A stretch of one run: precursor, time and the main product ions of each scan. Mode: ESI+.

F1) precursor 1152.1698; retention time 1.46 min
strong (>30%): 231.151
medium (5-30%): 86.060 229.136 230.140 232.157 233.157 237.105
weak (<5%): 63.947 117.036 118.056 137.997 185.138 228.887 681.321

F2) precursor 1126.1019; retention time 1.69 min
strong (>30%): 188.052 205.077
medium (5-30%): 132.052 146.031 159.061 187.990 190.046 203.029 203.116 687.401 744.636 922.009 945.052 1020.456

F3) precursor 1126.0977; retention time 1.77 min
strong (>30%): 188.049 205.076
medium (5-30%): 77.063 146.031 175.099 197.057 203.033 203.117 206.082 207.081 213.063 419.151 497.202 921.992

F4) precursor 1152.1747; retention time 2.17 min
strong (>30%): 229.133 231.152 232.150
medium (5-30%): 92.906 231.186 233.054 233.132 243.038 419.118 489.158 543.360 813.290 1008.861 1019.180

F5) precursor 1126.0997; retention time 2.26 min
strong (>30%): 188.049 205.076 922.003
medium (5-30%): 189.006 189.051 190.065 203.035 206.084 209.095 210.105 227.059 620.403 655.258 841.128

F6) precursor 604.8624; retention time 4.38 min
strong (>30%): 86.058 229.094 229.136 427.265
medium (5-30%): 71.026 130.076 156.822 228.115 287.134 296.186 342.228 357.170 527.280 568.273

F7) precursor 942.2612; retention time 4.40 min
strong (>30%): 86.056 104.015 129.035 143.088 357.139 358.129 383.220 458.197 478.237 488.205 577.251 587.575 745.912 889.453

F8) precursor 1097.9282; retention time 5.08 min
strong (>30%): 358.163
medium (5-30%): 148.052 212.077 229.128 261.101 277.160 294.082 341.129 359.165 366.170 437.185 438.177 471.246 754.891

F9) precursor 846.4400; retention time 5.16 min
strong (>30%): 437.186
medium (5-30%): 119.052 135.051 184.046 281.121 415.203 416.205 431.239 438.189 516.296
weak (<5%): 146.953 417.203 517.304 518.300

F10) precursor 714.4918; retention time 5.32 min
strong (>30%): 184.048 282.264 283.267
medium (5-30%): 146.950 211.182 252.253 277.130 279.744 300.276 316.299 483.235 542.314 567.406 576.525

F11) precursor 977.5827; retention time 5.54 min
strong (>30%): 184.050 454.285 496.333 497.335
medium (5-30%): 313.262 339.274 340.282 393.229 436.273 455.287 498.336 502.285 518.314 524.298

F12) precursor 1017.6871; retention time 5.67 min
strong (>30%): 184.050 496.334 522.350 1017.686
medium (5-30%): 104.071 482.362 497.339 498.345 504.346 505.345 523.354 524.353 544.333 545.334

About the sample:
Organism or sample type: Homo sapiens
Acquired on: maXis
Sample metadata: method: C18 reversed-phase, positive ESI, maXis qTOF; material: sputum
Study: Cross Sectional CF Sputum Samples
